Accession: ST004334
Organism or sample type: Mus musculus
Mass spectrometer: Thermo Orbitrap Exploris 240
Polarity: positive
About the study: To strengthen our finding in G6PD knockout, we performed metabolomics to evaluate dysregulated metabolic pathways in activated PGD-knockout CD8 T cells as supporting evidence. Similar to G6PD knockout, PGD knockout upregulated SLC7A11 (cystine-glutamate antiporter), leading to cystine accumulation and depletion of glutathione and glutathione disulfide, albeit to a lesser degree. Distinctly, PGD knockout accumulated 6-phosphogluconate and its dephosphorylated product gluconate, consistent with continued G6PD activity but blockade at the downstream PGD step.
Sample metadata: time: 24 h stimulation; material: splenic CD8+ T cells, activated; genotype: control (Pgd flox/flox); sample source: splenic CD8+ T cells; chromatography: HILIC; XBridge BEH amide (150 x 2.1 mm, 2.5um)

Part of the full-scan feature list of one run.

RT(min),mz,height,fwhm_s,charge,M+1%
2.38,360.326,1.2e5,5,-,-
2.38,304.300,1.2e5,4,-,-
2.38,290.284,1.0e5,5,-,-
2.38,974.774,1.0e5,4,-,-
2.38,339.290,1.0e5,7,-,-
2.38,364.358,9.5e4,6,-,-
2.38,468.442,8.3e4,5,-,-
2.38,334.297,8.2e4,4,-,-
2.38,241.074,7.4e4,7,-,-
2.38,352.358,7.4e4,4,-,-
2.38,780.192,6.6e4,6,-,-
2.40,274.217,5.7e5,6,-,-
2.40,434.171,5.2e5,6,1,22
2.40,205.086,3.3e5,6,-,-
2.40,262.253,3.3e5,6,-,-
2.40,271.227,2.5e5,5,-,-
2.40,452.338,2.4e5,6,-,-
2.40,441.322,2.3e5,6,-,-
2.40,440.410,2.2e5,8,-,-
2.40,574.321,2.2e5,5,-,-
2.40,407.280,1.9e5,5,-,-
2.40,370.369,1.9e5,7,-,-
2.40,450.205,1.9e5,5,-,-
2.40,342.301,1.7e5,7,-,-
2.40,323.292,1.7e5,5,-,-
2.40,442.260,1.6e5,5,-,-
2.40,329.154,1.5e5,5,-,-
2.40,324.326,1.4e5,6,-,-
2.40,324.217,1.4e5,5,-,-
2.40,274.253,1.2e5,6,-,-
2.40,521.119,1.2e5,6,-,-
2.40,313.144,1.1e5,5,-,-
2.40,361.223,1.0e5,4,-,-
2.40,663.426,9.5e4,10,-,-
2.40,328.285,8.9e4,9,-,-
2.40,279.232,7.0e4,7,-,-
2.42,298.082,5.2e5,6,-,-
2.42,369.352,4.1e5,5,1,20
2.42,381.316,4.1e5,6,1,37
2.42,299.080,3.0e5,6,-,-
2.42,478.236,2.9e5,6,-,-
2.42,433.178,2.8e5,6,-,-
2.42,250.180,2.4e5,5,-,-
2.42,602.352,2.2e5,6,-,-
2.42,342.337,2.1e5,7,-,-
2.42,281.051,2.1e5,9,-,-
2.42,357.385,1.8e5,6,-,-
2.42,224.063,1.8e5,7,-,-
2.42,305.248,1.8e5,6,-,-
2.42,354.337,1.7e5,9,-,-
2.42,579.107,1.6e5,7,1,44
2.42,482.382,1.3e5,6,-,-
2.42,350.292,1.2e5,5,-,-
2.42,314.269,1.1e5,8,-,-
2.42,311.258,1.1e5,7,-,-
2.42,383.332,1.1e5,11,-,-
2.42,387.209,1.0e5,4,-,-
2.42,403.248,1.0e5,5,-,-
2.42,343.369,9.7e4,5,-,-
2.42,480.233,9.4e4,5,-,-
2.42,248.237,9.4e4,5,-,-
2.42,225.060,9.4e4,5,-,-
2.42,267.232,8.5e4,11,-,-
2.42,350.306,8.5e4,6,-,-
2.42,345.185,7.4e4,4,-,-
2.42,309.279,7.3e4,6,-,-
2.43,206.190,7.4e5,6,-,-
2.43,266.284,6.7e5,5,1,12
2.43,310.311,6.3e5,6,1,15
2.43,296.295,4.6e5,7,1,15
2.43,286.253,4.3e5,7,1,15
2.43,314.233,3.2e5,7,-,-
2.43,406.353,3.1e5,4,-,-
2.43,434.385,2.7e5,6,-,-
2.43,384.348,2.6e5,8,-,-
2.43,232.136,2.4e5,4,-,-
2.43,197.117,2.3e5,12,-,-
2.43,234.221,2.1e5,5,-,-
2.43,255.232,2.0e5,6,-,-
2.43,505.088,2.0e5,8,1,34
2.43,314.305,1.8e5,6,-,-
2.43,463.378,1.6e5,10,-,-
2.43,447.101,1.5e5,5,-,-
2.43,377.046,1.2e5,6,-,-
2.43,399.251,1.2e5,5,-,-
2.43,283.227,1.2e5,7,-,-
2.43,411.395,1.0e5,7,-,-
2.43,241.216,9.8e4,5,-,-
2.43,221.153,9.8e4,14,-,-
2.43,295.227,9.4e4,12,-,-
2.43,342.264,9.4e4,6,-,-
2.43,510.169,7.6e4,4,-,-
2.43,151.148,6.1e4,8,-,-
2.43,660.186,5.9e4,4,-,-
2.43,165.091,5.6e4,4,-,-
2.43,165.163,4.9e4,5,-,-
2.45,478.411,3.8e5,7,1,25
2.45,450.380,3.3e5,11,-,-
2.45,251.164,2.3e5,12,-,-
2.45,255.195,2.1e5,7,-,-
2.45,227.127,2.0e5,6,-,-
2.45,267.172,1.4e5,5,-,-
2.45,429.089,1.4e5,6,-,-
2.45,246.221,1.4e5,8,-,-
2.45,389.327,1.2e5,5,-,-
2.45,326.306,1.0e5,10,-,-
2.45,488.265,1.0e5,5,-,-
2.45,461.384,9.8e4,4,-,-
2.45,298.238,9.7e4,5,-,-
2.45,348.348,9.2e4,5,-,-
2.45,308.168,9.0e4,5,-,-
2.45,506.442,8.9e4,5,-,-
2.45,382.296,8.7e4,5,-,-
2.45,272.258,8.2e4,5,-,-
2.45,300.253,7.9e4,8,-,-
2.45,329.353,7.7e4,5,-,-
2.45,458.254,7.6e4,4,-,-
2.45,518.494,7.6e4,5,-,-
2.45,191.179,6.0e4,6,-,-
2.45,265.216,5.6e4,5,-,-
2.45,281.211,5.5e4,7,-,-
2.46,209.154,5.5e5,7,-,-
2.46,669.206,5.0e5,6,1,34
2.46,522.437,4.1e5,9,1,31
2.46,238.253,3.9e5,6,-,-
2.46,433.353,3.8e5,5,1,22
2.46,392.374,2.8e5,6,-,-
2.46,268.263,2.1e5,10,-,-
2.46,213.185,2.0e5,7,-,-
2.46,334.332,1.8e5,6,-,-
2.46,291.116,1.7e5,8,-,-
2.46,347.316,9.2e4,6,-,-
2.46,320.316,8.8e4,7,-,-
2.46,550.469,7.3e4,5,-,-
2.46,586.167,6.5e4,5,-,-
2.46,444.275,6.3e4,4,-,-
2.48,256.264,6.8e5,5,-,-
2.48,330.228,6.1e5,6,1,13
2.48,391.342,6.0e5,5,1,19
2.48,378.358,4.6e5,7,-,-
2.48,282.279,3.8e5,7,-,-
2.48,258.221,2.7e5,8,-,-
2.48,242.247,2.3e5,6,-,-
2.48,436.400,2.0e5,8,-,-
2.48,245.128,1.9e5,8,-,-
2.48,333.300,1.9e5,9,-,-
2.48,312.290,1.7e5,7,-,-
2.48,352.321,1.5e5,6,-,-
2.48,182.154,1.1e5,5,-,-
2.48,241.179,8.6e4,9,-,-
2.48,228.232,7.1e4,7,-,-
2.48,143.106,5.1e4,6,-,-
2.50,494.406,7.7e5,8,1,26
2.50,123.080,4.3e5,15,-,-
2.50,295.261,3.0e5,5,-,-
2.50,167.143,2.8e5,6,-,-
2.50,599.391,2.6e5,7,1,35
2.50,185.154,2.5e5,6,-,-
2.50,123.117,2.0e5,11,-,-
2.50,484.191,2.0e5,5,-,-
2.50,294.152,1.3e5,5,-,-
2.50,399.326,1.0e5,4,-,-
2.50,137.096,9.4e4,12,-,-
2.50,275.258,9.4e4,5,-,-
2.50,384.312,8.5e4,11,-,-
2.50,529.249,7.8e4,4,-,-
2.50,415.037,6.8e4,4,-,-
2.52,300.217,5.6e5,4,-,-
2.52,255.159,5.3e5,5,-,-
2.52,272.186,4.8e5,6,-,-
2.52,195.137,4.5e5,7,-,-
2.52,422.385,3.8e5,8,1,21
2.52,566.463,3.1e5,8,1,33
2.52,319.284,2.5e5,7,-,-
2.52,367.336,2.2e5,6,-,-
2.52,313.322,1.7e5,4,-,-
2.52,399.311,1.4e5,4,-,-
2.52,327.228,1.3e5,5,-,-
2.52,421.352,1.2e5,5,-,-
2.52,284.259,9.6e4,5,-,-
2.52,218.190,7.5e4,7,-,-
2.53,398.342,7.0e5,5,1,32
2.53,273.091,5.8e5,8,1,16
2.53,350.327,5.7e5,9,-,-
2.53,213.148,5.4e5,6,-,-
2.53,466.411,5.2e5,6,1,27
2.53,364.343,5.0e5,10,1,20
2.53,230.175,4.2e5,6,-,-
2.53,181.122,3.2e5,11,-,-
2.53,276.232,3.0e5,7,-,-
2.53,480.427,2.3e5,6,-,-
2.53,401.411,2.0e5,4,-,-
2.53,356.280,1.7e5,7,-,-
2.53,203.139,1.6e5,5,-,-
2.53,328.321,1.5e5,14,-,-
2.53,431.069,1.4e5,7,-,-
2.53,428.338,1.4e5,4,-,-
2.53,141.091,1.3e5,13,-,-
2.53,298.274,1.3e5,6,-,-
2.53,460.232,1.2e5,9,-,-
